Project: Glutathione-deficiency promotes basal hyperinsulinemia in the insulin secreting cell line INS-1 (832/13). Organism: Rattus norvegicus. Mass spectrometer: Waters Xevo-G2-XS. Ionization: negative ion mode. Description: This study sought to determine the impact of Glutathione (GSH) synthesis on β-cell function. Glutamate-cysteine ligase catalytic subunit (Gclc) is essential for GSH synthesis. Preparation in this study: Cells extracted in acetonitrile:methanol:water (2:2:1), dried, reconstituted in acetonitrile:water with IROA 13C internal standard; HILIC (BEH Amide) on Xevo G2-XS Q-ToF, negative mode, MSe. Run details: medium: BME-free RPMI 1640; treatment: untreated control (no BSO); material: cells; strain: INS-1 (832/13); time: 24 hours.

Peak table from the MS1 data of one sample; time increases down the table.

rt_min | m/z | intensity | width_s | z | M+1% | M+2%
6.10 | 1180.972 | 1.1e4 | 4 | 2 | 128 | -
6.10 | 446.193 | 7.7e3 | 9 | - | - | -
6.10 | 341.145 | 6.9e3 | 4 | - | - | -
6.10 | 419.183 | 7.6e4 | 3 | 1 | 16 | 3
6.10 | 418.185 | 1.6e4 | 4 | - | - | -
6.11 | 173.093 | 1.8e4 | 4 | 1 | 10 | -
6.11 | 408.161 | 9.8e3 | 3 | 1 | 27 | -
6.11 | 476.184 | 8.2e3 | 3 | 1 | 26 | 10
6.11 | 365.080 | 1.0e4 | 6 | 1 | 15 | -
6.12 | 331.072 | 1.4e4 | 3 | 1 | 17 | -
6.12 | 608.791 | 9.8e3 | 3 | 2 | 65 | -
6.12 | 1142.535 | 5.2e3 | 3 | 1 | 69 | 16
6.12 | 255.232 | 5.9e3 | 5 | - | - | -
6.12 | 1143.022 | 5.9e3 | 3 | 1 | 36 | -
6.13 | 196.994 | 6.2e3 | 4 | 1 | 16 | -
6.13 | 172.957 | 1.7e4 | 5 | 1 | 10 | -
6.13 | 154.946 | 1.0e4 | 5 | - | - | -
6.13 | 307.114 | 8.6e3 | 5 | - | - | -
6.15 | 182.022 | 1.6e4 | 5 | 1 | 7 | -
6.15 | 374.085 | 8.0e3 | 7 | - | - | -
6.15 | 333.059 | 6.5e3 | 4 | - | - | -
6.15 | 286.061 | 6.5e3 | 5 | - | - | -
6.15 | 367.106 | 1.8e4 | 2 | 1 | 15 | -
6.15 | 506.134 | 8.7e3 | 3 | - | - | -
6.15 | 479.114 | 6.4e3 | 3 | 1 | 22 | 38
6.15 | 221.013 | 6.0e3 | 3 | - | - | -
6.15 | 366.115 | 6.0e3 | 2 | - | - | -
6.15 | 201.024 | 5.5e3 | 15 | - | - | -
6.15 | 218.067 | 5.4e3 | 2 | - | - | -
6.16 | 239.078 | 5.3e4 | 3 | 1 | 8 | 2
6.16 | 161.045 | 2.1e4 | 3 | - | - | -
6.16 | 225.061 | 8.4e3 | 3 | - | - | -
6.17 | 378.150 | 7.4e4 | 2 | 1 | 14 | 3
6.17 | 658.196 | 6.0e4 | 2 | 1 | 19 | 4
6.17 | 382.099 | 1.6e4 | 1 | - | - | -
6.17 | 427.108 | 1.4e4 | 2 | - | - | -
6.17 | 597.191 | 1.1e4 | 3 | - | - | -
6.17 | 391.098 | 8.6e3 | 2 | 1 | 19 | -
6.17 | 787.643 | 5.7e3 | 5 | - | - | -
6.18 | 299.025 | 2.8e4 | 2 | 1 | 6 | -
